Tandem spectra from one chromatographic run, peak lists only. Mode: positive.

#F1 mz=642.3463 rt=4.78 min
625.3224(1000)
642.3483(158)
513.1975(116)
569.2592(108)
512.1932(97)
624.3168(54)
568.2558(50)

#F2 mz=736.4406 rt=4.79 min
736.4443(1000)
116.1439(460)
621.3051(105)
623.3237(88)
384.3358(46)
622.3039(43)
623.2984(40)
663.3535(26)
184.0755(24)
369.3524(23)
676.4321(23)
718.5471(20)
683.5428(20)

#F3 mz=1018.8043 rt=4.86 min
369.3513(1000)
1018.8060(175)
518.4217(153)
501.3942(122)

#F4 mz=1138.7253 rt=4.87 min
621.3109(1000)
638.3371(538)
1138.7240(234)
565.2466(54)

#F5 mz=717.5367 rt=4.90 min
383.3313(1000)
184.0731(799)
664.5018(450)
699.5359(279)
369.3541(208)
339.2904(132)
370.3551(117)
682.5104(100)
340.2919(100)
468.3722(88)
700.4612(87)
384.2431(56)
384.3345(50)
367.3330(44)
657.4562(44)
700.5051(43)
385.3401(43)
97.0777(41)

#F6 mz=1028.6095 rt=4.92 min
621.3101(1000)
638.3362(391)
1028.6167(223)
391.2846(168)
565.2479(76)

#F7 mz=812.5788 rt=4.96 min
812.5717(1000)
794.5695(870)
184.0730(190)

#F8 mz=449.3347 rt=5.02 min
449.3361(1000)
59.0628(944)
408.3651(69)
419.2658(40)

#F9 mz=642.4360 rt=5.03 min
625.4064(1000)
642.4369(482)
589.4825(298)
507.4087(156)
467.3756(130)
607.4943(116)
313.2731(108)
351.2524(105)
105.0701(91)
227.1288(88)
411.3501(72)
505.3468(69)
385.2948(58)

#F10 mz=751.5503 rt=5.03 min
751.5527(1000)
383.3340(528)
733.5475(315)
369.3530(193)
384.3364(141)
383.2211(100)
734.5466(82)
384.3615(70)
365.2009(66)
367.3365(59)
379.2982(53)
734.4566(37)
347.1763(35)
385.3358(30)
370.3601(30)
691.4620(22)

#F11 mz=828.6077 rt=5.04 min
828.6033(1000)
810.5969(745)
184.0739(169)

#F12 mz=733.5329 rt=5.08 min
733.5430(1000)
383.3328(875)
369.3545(355)
697.5163(248)
677.3066(145)
716.5217(118)
184.0732(98)
675.5703(91)
365.1843(84)
715.4850(78)
539.8437(55)
715.5078(47)
698.5056(47)
698.5269(47)
698.5716(47)
243.2170(41)

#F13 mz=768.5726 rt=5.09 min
768.5707(1000)
383.3316(605)
733.5461(402)
369.3516(305)
367.3382(287)
697.5247(171)
751.5461(167)
715.5413(135)
715.5201(80)
750.5410(72)
384.3332(70)
708.4229(70)
477.3248(70)
365.1985(59)
184.0723(50)
333.2042(46)
347.1900(40)
589.4839(39)
573.4852(34)
277.2172(32)
751.5812(30)
455.3342(28)
315.1977(28)
367.2466(26)
439.3410(26)
261.2161(25)
477.2960(25)
385.3426(25)

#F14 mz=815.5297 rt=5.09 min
797.5814(1000)
219.1729(389)
184.0745(284)
798.4911(221)
413.2631(202)
686.3849(92)
580.3320(89)
384.3455(87)
367.3391(71)
369.3547(68)
798.5178(63)
185.0768(61)
353.2395(59)
370.3582(43)
370.3724(43)
785.5793(42)

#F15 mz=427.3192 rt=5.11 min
427.3174(1000)
233.1530(852)
371.2540(284)
221.1542(283)
165.0902(118)
239.1661(115)
177.0926(112)
193.1596(72)
410.4117(72)
315.1824(59)
57.0713(49)
314.1805(44)
370.2401(36)
137.0945(34)

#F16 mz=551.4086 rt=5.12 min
551.4022(1000)
383.3283(839)
367.3357(369)
383.3587(113)
385.3445(58)
184.0722(36)

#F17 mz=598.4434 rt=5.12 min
598.4482(1000)
563.4639(543)
545.4504(319)
383.3277(287)
538.3853(278)
563.4907(253)
369.3543(226)
285.2423(189)
367.3395(153)
335.2618(137)
581.4341(129)
538.3990(124)
385.3426(105)
370.3465(103)
581.4106(77)
563.4327(76)
335.2433(59)
261.2234(52)
135.1195(37)
285.2629(36)
525.3895(24)

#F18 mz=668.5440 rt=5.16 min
651.3773(1000)
668.5420(613)
615.4938(513)
633.5065(325)
533.4219(240)
339.2905(193)
363.1716(158)
493.3893(150)
351.2560(117)
369.3540(87)
367.3289(68)
307.1131(64)
437.3578(64)
419.2327(62)
227.1305(56)
651.4512(46)
300.1291(44)
651.5017(44)
517.4260(41)

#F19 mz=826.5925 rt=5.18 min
808.5851(1000)
826.5941(564)
184.0736(191)

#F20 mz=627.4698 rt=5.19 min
627.4664(1000)
370.3557(406)
369.3537(248)
610.4686(65)
609.4613(33)
383.3271(28)
610.4451(26)
59.0622(24)
175.1478(23)
585.4647(19)
162.1350(17)

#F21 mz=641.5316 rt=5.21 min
370.3544(1000)
606.4794(812)
369.3520(520)
624.4901(141)
313.2742(107)
293.2139(98)
368.2545(94)
294.2165(93)
314.2802(85)
367.2482(84)
624.3198(69)
161.1350(41)

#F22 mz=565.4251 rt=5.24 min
383.3320(1000)
565.4183(195)
369.3438(40)

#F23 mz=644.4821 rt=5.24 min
369.3528(1000)
644.4868(963)
591.4963(168)
509.4071(148)
370.3556(98)
591.4525(96)
161.1400(93)
609.4619(81)
373.1027(76)
627.4518(74)
367.3488(69)
468.3795(64)
383.3585(51)
368.1725(50)
175.1466(43)

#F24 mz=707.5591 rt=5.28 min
707.5612(1000)
648.4863(166)
524.5001(120)
648.5120(61)
383.3327(58)
690.5143(36)
369.3455(30)
184.0735(29)
689.4958(29)
500.4856(18)
339.1057(15)
370.3556(13)
647.4224(10)

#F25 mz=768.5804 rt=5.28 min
768.5746(1000)
383.3288(615)
733.5386(460)
369.3503(362)
751.5497(264)
367.3351(176)
715.5272(134)
589.4847(84)
365.1942(78)
384.3329(53)
750.5513(38)
697.5185(37)
383.2059(34)
751.4055(33)
467.3765(32)
385.3449(32)
477.3178(28)
347.1812(26)
617.5015(26)
329.1752(25)
184.0679(25)

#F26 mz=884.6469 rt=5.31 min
808.5832(1000)
826.5932(584)
184.0728(140)

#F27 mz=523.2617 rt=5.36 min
523.2623(1000)
159.0807(360)
215.0816(124)
159.0211(103)
131.0845(71)
107.0472(57)
131.0490(42)
184.0766(40)
253.1229(29)
115.0547(23)
133.0673(23)
144.0532(22)
443.3281(19)
141.0703(18)
129.0719(17)
121.0671(15)

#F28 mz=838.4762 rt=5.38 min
838.4816(1000)
820.5874(220)
431.3529(116)
184.0741(77)
779.4601(31)
820.6417(30)
369.3508(20)
803.5884(16)
802.5917(16)
779.5006(15)
800.5673(15)
826.5911(12)
806.5892(10)
809.5845(10)
655.4792(10)
790.5079(9)
785.5096(9)

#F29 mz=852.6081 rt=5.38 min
852.6083(1000)
834.5979(997)
184.0732(183)

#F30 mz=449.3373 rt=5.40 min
449.3365(1000)
59.0628(744)
432.3550(392)
431.3641(104)
167.0712(65)
149.0233(61)
271.1302(37)
432.3943(35)
350.3510(31)
333.1660(30)

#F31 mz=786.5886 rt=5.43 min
786.5835(1000)
369.3516(369)
367.3356(144)
768.5789(96)
751.5463(82)
184.0731(65)
383.2050(54)
365.1953(48)
691.5156(43)
733.5263(39)
383.3347(30)
429.3753(28)
397.2918(27)
769.5403(26)
435.2691(25)
769.5675(22)
347.1888(21)
768.6212(21)
371.3574(20)
733.5525(19)
769.4818(19)
384.3312(19)
401.2122(18)
379.2124(18)
467.3730(16)
606.4744(15)
589.4860(15)

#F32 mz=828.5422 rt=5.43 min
810.5954(1000)
184.0736(182)

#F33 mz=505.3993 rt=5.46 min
505.3924(1000)
59.0624(524)
470.3692(301)
392.2344(266)
386.3485(99)
432.3568(79)
74.0986(76)
386.2680(50)
117.0404(27)

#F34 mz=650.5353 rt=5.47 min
615.4943(1000)
597.4869(182)
650.5336(156)
337.2706(118)
335.2584(75)

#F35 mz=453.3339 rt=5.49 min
453.3324(1000)
187.0359(259)
435.3825(79)
88.1137(25)
420.3602(12)
417.3648(12)

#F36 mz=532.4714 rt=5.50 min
532.4661(1000)
102.1285(485)
385.3458(321)
367.3326(258)
515.4132(204)
369.3522(161)
161.1337(106)
433.3482(58)
329.2191(56)
413.2838(50)
515.3787(42)
201.1649(40)
431.3540(39)
371.2479(36)
367.3513(36)
514.4356(28)
121.0702(27)
213.1784(27)
466.6671(27)
452.4025(26)
430.3147(26)
413.3007(25)
381.3432(24)
159.1183(23)

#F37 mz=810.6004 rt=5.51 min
810.5955(1000)
792.5883(384)
184.0734(133)
369.3489(42)
775.5426(18)

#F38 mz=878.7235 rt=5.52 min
431.3503(1000)
601.5151(790)
860.6146(448)
432.3604(103)
184.0730(92)
861.5786(76)
861.5570(59)
818.5113(49)
861.7130(43)
843.6108(41)

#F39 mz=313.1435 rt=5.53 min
149.0233(1000)
91.0551(863)
313.1481(787)
205.0843(366)
296.1994(335)
295.2292(178)
204.1077(148)
121.0269(143)
205.0945(111)
65.0440(84)
83.0528(47)

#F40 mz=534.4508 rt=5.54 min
88.1133(1000)
534.4433(1000)
517.2322(342)
165.0730(97)
419.2312(96)
517.3406(96)
517.3750(96)
517.4375(96)
369.3375(90)
363.1704(72)
386.3469(55)
517.3979(43)
457.1159(40)
454.3861(40)

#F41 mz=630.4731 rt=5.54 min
369.3524(1000)
630.4755(336)
613.4742(118)
161.1317(41)

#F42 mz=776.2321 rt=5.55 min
776.2315(1000)
371.1008(422)
355.0691(403)
445.1190(249)
429.0876(225)
741.1940(179)
503.1077(157)
341.0171(133)
281.0514(129)
223.0630(60)
519.1401(60)
297.0826(55)
266.9988(42)
389.1107(34)
359.0282(28)
415.0340(25)
299.0608(24)
285.0120(20)

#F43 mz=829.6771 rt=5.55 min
811.6003(1000)
184.0731(209)

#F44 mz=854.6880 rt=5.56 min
391.2838(1000)
836.6083(714)
429.3727(244)
447.3491(188)
149.0232(158)
184.0724(137)
279.1584(61)
167.0340(53)
408.3109(49)
261.1493(44)

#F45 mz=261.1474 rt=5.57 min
98.9765(1000)
244.1356(493)
158.9982(486)
201.0566(419)
141.0430(375)
99.9805(296)
177.0076(210)
139.9957(140)
220.0169(117)
231.1244(60)
140.0028(47)

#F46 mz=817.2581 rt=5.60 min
817.2603(1000)
219.1755(259)
184.0746(251)
730.5223(206)
799.6062(203)
730.5500(182)
800.5137(112)
799.6359(106)
798.5851(102)
179.1076(98)
782.5486(80)
59.0624(78)
800.5663(76)
369.3505(66)
470.2254(55)
808.0552(41)
446.3571(38)
449.2160(37)
582.3806(35)
536.3595(33)
755.5287(30)
424.2127(30)
799.5699(25)
370.3438(21)
808.5488(20)
764.5419(20)
744.4494(20)
688.4111(19)

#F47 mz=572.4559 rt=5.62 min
371.3578(1000)
370.3552(776)
369.3513(550)
572.4504(358)
383.3340(318)
555.4268(116)
397.3797(61)
554.5144(45)
229.2005(40)

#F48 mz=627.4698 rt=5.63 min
592.5002(1000)
574.4877(825)
627.4631(812)
369.3515(262)
313.2719(172)
336.2646(151)
314.2800(144)
370.3565(136)
341.1834(91)
261.2191(76)
609.4697(73)
259.1235(69)
262.2301(57)
574.5510(52)
573.4823(47)
386.3473(43)
367.3405(42)

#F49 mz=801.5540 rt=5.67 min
219.1741(1000)
801.5481(606)
784.5218(388)
728.4611(80)
203.1428(61)

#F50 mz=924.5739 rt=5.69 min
924.5645(1000)
864.5485(126)
864.4999(27)
889.6400(27)
780.5565(25)
888.6553(21)
580.2596(20)
805.4653(20)
871.6744(20)
184.0738(19)
535.3916(16)
906.6411(16)
369.3513(15)
907.6931(15)
601.3564(12)
598.2852(12)
907.6196(12)
562.3257(12)
906.7047(9)
907.6782(9)
509.1965(9)
826.6038(9)
820.4960(9)
805.4900(8)
506.3009(7)
906.6119(6)
906.6729(6)
878.6158(6)

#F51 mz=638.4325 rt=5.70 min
621.3077(1000)
638.4326(944)
509.1838(210)
88.1126(205)
565.2495(159)
335.1761(58)
453.1253(54)
279.1121(47)

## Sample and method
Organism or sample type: Rattus norvegicus
Sample: genotype: high capacity runner; method: reversed phase LC-QTOF; feeding state: Fed; treatment: ad libitum feeding; time: 52 weeks of diet; material: plasma
Study: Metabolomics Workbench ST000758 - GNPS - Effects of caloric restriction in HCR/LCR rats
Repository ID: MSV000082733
